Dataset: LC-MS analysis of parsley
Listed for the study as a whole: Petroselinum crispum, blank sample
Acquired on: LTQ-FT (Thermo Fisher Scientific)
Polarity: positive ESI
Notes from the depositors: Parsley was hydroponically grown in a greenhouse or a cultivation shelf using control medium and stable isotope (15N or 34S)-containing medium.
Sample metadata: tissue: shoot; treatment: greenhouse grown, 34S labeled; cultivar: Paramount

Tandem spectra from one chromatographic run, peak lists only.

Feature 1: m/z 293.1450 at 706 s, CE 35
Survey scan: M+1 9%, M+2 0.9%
276.184 15.4
147.959 100.0
147.104 84.8
132.078 20.6
129.944 4.4

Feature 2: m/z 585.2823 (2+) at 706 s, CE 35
606.367 11.1
605.070 26.4
568.083 10.1
479.980 24.1
457.187 13.3
438.951 100.0
414.956 23.0
401.434 19.9
390.936 15.5
378.939 11.1
325.119 29.7
305.161 29.6

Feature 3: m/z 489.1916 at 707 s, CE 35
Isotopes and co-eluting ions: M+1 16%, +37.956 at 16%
471.251 91.5
407.259 39.1
369.300 100.0
341.981 45.8
268.248 39.4
222.046 55.2
146.992 46.2

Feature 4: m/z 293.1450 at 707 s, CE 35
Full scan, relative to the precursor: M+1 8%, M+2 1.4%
276.013 9.4
250.210 3.0
237.070 3.3
205.205 4.6
174.164 3.7
148.093 84.2
147.019 100.0
131.938 25.9
130.960 5.1
129.931 3.4

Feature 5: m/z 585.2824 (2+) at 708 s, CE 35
487.172 12.7
439.577 11.3
438.582 100.0
424.331 28.9
390.802 16.8
324.057 23.5

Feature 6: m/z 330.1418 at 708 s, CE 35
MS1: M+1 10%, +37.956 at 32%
312.278 45.4
184.048 100.0

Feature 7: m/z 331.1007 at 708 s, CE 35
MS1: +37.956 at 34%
314.230 100.0
313.311 22.5
184.984 4.5
169.041 4.6

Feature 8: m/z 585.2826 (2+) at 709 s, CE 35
567.325 14.7
550.202 19.9
527.186 13.4
463.353 19.9
439.114 100.0
434.028 17.3
412.218 15.9
408.105 32.7
379.123 13.4
347.011 21.1
221.920 13.7

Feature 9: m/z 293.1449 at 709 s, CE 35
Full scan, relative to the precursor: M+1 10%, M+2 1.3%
276.328 15.7
266.058 3.1
258.157 6.1
232.217 4.8
204.108 3.7
148.110 100.0
147.014 95.3
132.050 20.7
131.008 7.7
130.031 5.9

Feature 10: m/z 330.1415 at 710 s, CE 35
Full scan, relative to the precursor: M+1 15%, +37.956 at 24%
312.269 34.1
184.101 100.0

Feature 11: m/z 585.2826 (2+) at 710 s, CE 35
569.484 15.8
501.289 8.2
478.714 24.9
452.359 9.7
440.253 8.3
439.142 100.0
379.349 20.7
310.071 5.4
286.099 10.5
221.925 10.5

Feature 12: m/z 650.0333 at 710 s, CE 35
503.222 100.0
478.534 37.6
469.732 52.1
